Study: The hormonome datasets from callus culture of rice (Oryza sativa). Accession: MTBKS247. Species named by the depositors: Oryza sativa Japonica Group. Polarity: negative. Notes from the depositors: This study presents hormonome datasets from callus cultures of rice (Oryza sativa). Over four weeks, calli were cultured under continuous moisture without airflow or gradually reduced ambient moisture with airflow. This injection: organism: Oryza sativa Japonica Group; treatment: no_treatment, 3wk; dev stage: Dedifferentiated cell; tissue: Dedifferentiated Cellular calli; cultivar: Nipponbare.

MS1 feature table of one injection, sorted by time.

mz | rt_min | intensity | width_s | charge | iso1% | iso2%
141.056 | 7.93 | 1.3e5 | 9 | - | - | -
140.986 | 7.93 | 2.4e4 | 4 | - | - | -
137.044 | 7.95 | 1.2e3 | 8 | - | - | -
137.004 | 7.95 | 1.1e3 | 17 | - | - | -
136.974 | 7.96 | 1.1e3 | 5 | - | - | -
141.038 | 7.97 | 1.5e3 | 4 | - | - | -
141.044 | 7.98 | 4.7e3 | 3 | - | - | -
141.031 | 7.98 | 3.9e3 | 4 | - | - | -
137.061 | 7.99 | 1.0e4 | 3 | - | - | -
141.050 | 8.00 | 9.1e5 | 6 | - | - | -
141.067 | 8.04 | 1.7e3 | 6 | - | - | -
136.992 | 8.06 | 3.0e3 | 10 | - | - | -
136.999 | 8.06 | 9.5e2 | 3 | - | - | -
137.019 | 8.10 | 7.7e2 | 4 | - | - | -
141.031 | 8.11 | 3.0e3 | 6 | - | - | -
137.061 | 8.16 | 2.7e3 | 5 | - | - | -
141.031 | 8.17 | 3.2e3 | 5 | - | - | -
141.002 | 8.17 | 1.1e3 | 3 | - | - | -
141.092 | 8.22 | 2.0e4 | 13 | - | - | -
137.061 | 8.26 | 3.4e3 | 15 | - | - | -
141.038 | 8.27 | 4.8e3 | 6 | - | - | -
141.031 | 8.27 | 3.6e3 | 5 | - | - | -
137.097 | 8.28 | 5.0e3 | 6 | - | - | -
136.992 | 8.29 | 3.1e3 | 5 | - | - | -
141.019 | 8.31 | 2.0e4 | 37 | - | - | -
137.044 | 8.31 | 1.1e3 | 5 | - | - | -
141.067 | 8.34 | 7.3e2 | 3 | - | - | -
140.986 | 8.39 | 2.4e4 | 11 | - | - | -
137.036 | 8.40 | 3.0e3 | 11 | - | - | -
141.017 | 8.42 | 1.6e4 | 14 | - | - | -
136.992 | 8.42 | 5.0e3 | 9 | - | - | -
137.080 | 8.42 | 7.0e2 | 3 | - | - | -
137.052 | 8.44 | 8.3e2 | 5 | - | - | -
137.049 | 8.47 | 1.3e3 | 4 | - | - | -
141.002 | 8.55 | 1.4e3 | 10 | - | - | -
137.044 | 8.57 | 1.5e3 | 8 | - | - | -
141.031 | 8.57 | 3.3e3 | 8 | - | - | -
137.097 | 8.58 | 2.7e3 | 8 | - | - | -
141.050 | 8.58 | 6.0e3 | 6 | - | - | -
137.061 | 8.58 | 3.6e3 | 5 | - | - | -
137.061 | 8.61 | 4.2e3 | 6 | - | - | -
140.986 | 8.62 | 2.5e4 | 6 | - | - | -
141.038 | 8.62 | 1.0e4 | 5 | - | - | -
141.092 | 8.62 | 1.9e4 | 8 | - | - | -
141.050 | 8.64 | 6.1e3 | 3 | - | - | -
141.031 | 8.64 | 3.4e3 | 3 | - | - | -
136.999 | 8.67 | 1.3e3 | 4 | - | - | -
141.075 | 8.67 | 2.2e3 | 7 | - | - | -
136.992 | 8.67 | 2.7e3 | 3 | - | - | -
141.056 | 8.68 | 1.6e4 | 12 | - | - | -
349.142 | 8.72 | 1.4e5 | 3 | - | - | -
347.100 | 8.74 | 7.4e4 | 4 | - | - | -
349.151 | 8.74 | 6.3e5 | 4 | - | - | -
347.136 | 8.75 | 4.7e5 | 6 | - | - | -
349.115 | 8.76 | 6.8e5 | 9 | - | - | -
347.208 | 8.78 | 5.1e4 | 13 | - | - | -
349.187 | 8.81 | 2.7e7 | 4 | - | - | -
347.089 | 8.83 | 1.6e6 | 5 | - | - | -
349.097 | 8.85 | 6.7e4 | 9 | - | - | -
349.178 | 8.91 | 2.7e4 | 4 | - | - | -
347.172 | 8.92 | 1.1e6 | 5 | - | - | -
347.099 | 9.00 | 1.2e4 | 10 | - | - | -
349.106 | 9.00 | 2.1e4 | 6 | - | - | -
347.056 | 9.01 | 2.6e3 | 4 | - | - | -
347.190 | 9.02 | 1.7e4 | 5 | - | - | -
349.187 | 9.03 | 4.3e6 | 4 | - | - | -
347.156 | 9.03 | 4.2e4 | 5 | - | - | -
349.164 | 9.04 | 1.6e6 | 4 | - | - | -
349.152 | 9.06 | 6.3e5 | 5 | - | - | -
346.996 | 9.06 | 8.7e4 | 48 | - | - | -
347.226 | 9.06 | 1.8e3 | 3 | - | - | -
347.136 | 9.13 | 1.7e5 | 5 | - | - | -
347.245 | 9.19 | 3.3e3 | 6 | - | - | -
349.051 | 9.19 | 6.8e3 | 4 | - | - | -
347.080 | 9.20 | 5.1e3 | 7 | - | - | -
347.117 | 9.21 | 9.6e3 | 8 | - | - | -
347.190 | 9.21 | 3.5e4 | 5 | - | - | -
349.097 | 9.22 | 8.2e4 | 9 | - | - | -
349.141 | 9.28 | 1.1e5 | 9 | - | - | -
347.145 | 9.31 | 2.0e4 | 5 | - | - | -
349.160 | 9.35 | 6.4e3 | 3 | - | - | -
349.133 | 9.37 | 4.0e4 | 7 | - | - | -
349.105 | 9.38 | 1.5e4 | 10 | - | - | -
347.126 | 9.39 | 5.0e5 | 5 | - | - | -
347.172 | 9.40 | 7.3e5 | 5 | - | - | -
349.178 | 9.41 | 1.8e4 | 5 | - | - | -
349.051 | 9.41 | 2.6e3 | 4 | - | - | -
347.135 | 9.42 | 3.4e5 | 6 | - | - | -
349.187 | 9.44 | 2.7e5 | 6 | - | - | -
349.115 | 9.44 | 7.2e4 | 6 | - | - | -
349.141 | 9.45 | 9.1e4 | 5 | - | - | -
347.226 | 9.47 | 2.7e3 | 6 | - | - | -
349.088 | 9.47 | 1.9e4 | 4 | - | - | -
349.169 | 9.49 | 5.3e3 | 3 | - | - | -
347.117 | 9.49 | 8.7e3 | 2 | - | - | -
179.014 | 9.53 | 9.7e3 | 3 | - | - | -
174.102 | 9.55 | 7.5e2 | 4 | - | - | -
179.083 | 9.61 | 5.9e3 | 8 | - | - | -
179.088 | 9.63 | 1.3e4 | 7 | - | - | -
174.049 | 9.66 | 1.5e3 | 16 | - | - | -
174.122 | 9.67 | 7.4e2 | 5 | - | - | -
178.999 | 9.68 | 4.0e3 | 37 | - | - | -
174.078 | 9.68 | 1.0e3 | 4 | - | - | -
179.119 | 9.71 | 6.1e4 | 5 | - | - | -
174.020 | 9.76 | 2.1e3 | 28 | - | - | -
179.002 | 9.80 | 3.9e3 | 6 | - | - | -
174.078 | 9.85 | 1.7e3 | 11 | - | - | -
179.054 | 9.87 | 1.1e4 | 5 | - | - | -
174.122 | 9.88 | 6.4e3 | 6 | - | - | -
174.096 | 9.92 | 1.8e3 | 4 | - | - | -
178.978 | 9.94 | 9.4e3 | 24 | - | - | -
179.048 | 10.02 | 5.4e3 | 2 | - | - | -
179.014 | 10.04 | 1.0e4 | 31 | - | - | -
179.035 | 10.07 | 1.4e5 | 8 | - | - | -
174.102 | 10.10 | 1.9e3 | 3 | - | - | -
179.048 | 10.10 | 1.3e5 | 6 | - | - | -
179.010 | 10.15 | 7.6e3 | 119 | - | - | -
178.994 | 10.15 | 3.7e3 | 42 | - | - | -
174.078 | 10.15 | 9.8e2 | 5 | - | - | -
174.064 | 10.19 | 1.3e3 | 4 | - | - | -
179.002 | 10.19 | 2.0e5 | 6 | - | - | -
174.068 | 10.20 | 8.2e3 | 5 | - | - | -
179.119 | 10.28 | 1.3e5 | 5 | - | - | -
174.096 | 10.32 | 2.4e3 | 6 | - | - | -
174.122 | 10.38 | 4.2e3 | 6 | - | - | -
174.078 | 10.39 | 1.1e3 | 6 | - | - | -
179.072 | 10.44 | 3.3e4 | 8 | - | - | -
179.108 | 10.46 | 4.7e3 | 7 | - | - | -
174.093 | 10.52 | 5.0e2 | 3 | - | - | -
179.094 | 10.58 | 1.4e3 | 3 | - | - | -
179.088 | 10.61 | 4.0e5 | 6 | - | - | -
174.085 | 10.64 | 4.0e5 | 5 | - | - | -
178.978 | 10.65 | 7.5e3 | 6 | - | - | -
179.014 | 10.66 | 7.0e3 | 5 | - | - | -
174.056 | 10.74 | 4.1e4 | 8 | - | - | -
179.119 | 10.79 | 2.3e3 | 4 | - | - | -
179.014 | 10.80 | 6.0e3 | 9 | - | - | -
178.978 | 10.85 | 6.4e3 | 9 | - | - | -
178.999 | 10.92 | 4.5e3 | 71 | - | - | -
174.041 | 10.96 | 3.2e3 | 44 | - | - | -
179.002 | 10.98 | 1.1e3 | 7 | - | - | -
174.110 | 11.00 | 2.5e3 | 6 | - | - | -
174.049 | 11.01 | 2.0e3 | 14 | - | - | -
179.072 | 11.01 | 3.4e5 | 7 | - | - | -
174.122 | 11.05 | 2.0e4 | 5 | - | - | -
179.119 | 11.09 | 3.2e3 | 5 | - | - | -
178.978 | 11.11 | 1.2e4 | 29 | - | - | -
174.078 | 11.15 | 1.6e4 | 7 | - | - | -
179.062 | 11.16 | 1.1e3 | 7 | - | - | -
179.072 | 11.21 | 3.2e5 | 7 | - | - | -
179.083 | 11.27 | 1.7e3 | 7 | - | - | -
174.122 | 11.32 | 2.0e4 | 11 | - | - | -
179.014 | 11.33 | 1.0e4 | 25 | - | - | -
179.035 | 11.38 | 7.6e5 | 6 | - | - | -
174.049 | 11.43 | 1.5e3 | 7 | - | - | -
179.083 | 11.48 | 1.4e3 | 5 | - | - | -
263.056 | 11.52 | 2.5e3 | 3 | - | - | -
269.103 | 11.54 | 9.1e4 | 5 | - | - | -
263.112 | 11.55 | 1.4e5 | 5 | - | - | -
269.249 | 11.58 | 1.9e3 | 2 | - | - | -
263.077 | 11.58 | 1.7e4 | 7 | - | - | -
269.049 | 11.61 | 2.1e3 | 5 | - | - | -
263.129 | 11.63 | 4.8e3 | 6 | - | - | -
263.084 | 11.63 | 1.0e3 | 2 | - | - | -
269.159 | 11.69 | 2.1e3 | 9 | - | - | -
263.059 | 11.70 | 1.1e4 | 5 | - | - | -
263.124 | 11.70 | 9.4e3 | 4 | - | - | -
263.069 | 11.70 | 8.5e3 | 7 | - | - | -
263.104 | 11.71 | 1.3e4 | 14 | - | - | -
269.115 | 11.74 | 7.5e3 | 6 | - | - | -
269.212 | 11.78 | 6.7e3 | 134 | - | - | -
263.140 | 11.79 | 8.7e3 | 7 | - | - | -
269.158 | 11.80 | 1.0e3 | 2 | - | - | -
263.150 | 11.82 | 3.0e5 | 6 | - | - | -
263.130 | 11.85 | 1.7e3 | 7 | - | - | -
263.041 | 11.91 | 1.1e3 | 5 | - | - | -
269.150 | 11.94 | 1.3e4 | 7 | - | - | -
263.094 | 11.98 | 2.0e4 | 20 | - | - | -
263.125 | 11.98 | 1.4e4 | 6 | - | - | -
263.035 | 12.01 | 1.1e3 | 2 | - | - | -
269.140 | 12.02 | 8.7e5 | 6 | - | - | -
263.177 | 12.05 | 1.9e3 | 5 | - | - | -
269.067 | 12.07 | 6.2e4 | 5 | - | - | -
263.041 | 12.07 | 1.5e3 | 8 | - | - | -
269.078 | 12.10 | 2.1e3 | 3 | - | - | -
269.094 | 12.12 | 6.8e3 | 4 | - | - | -
263.129 | 12.13 | 7.3e4 | 5 | - | - | -
263.140 | 12.17 | 3.6e4 | 5 | - | - | -
269.103 | 12.19 | 2.0e5 | 6 | - | - | -
263.069 | 12.20 | 2.9e3 | 5 | - | - | -
263.056 | 12.21 | 3.4e3 | 9 | - | - | -
263.041 | 12.22 | 1.6e3 | 5 | - | - | -
262.976 | 12.25 | 2.0e3 | 5 | - | - | -
269.176 | 12.27 | 1.0e4 | 6 | - | - | -
269.159 | 12.29 | 1.6e3 | 4 | - | - | -
263.150 | 12.32 | 9.6e6 | 5 | - | - | -
263.104 | 12.39 | 8.6e3 | 7 | - | - | -
269.093 | 12.39 | 4.4e4 | 5 | - | - | -
269.159 | 12.41 | 9.0e3 | 5 | - | - | -
269.045 | 12.42 | 2.8e3 | 6 | - | - | -
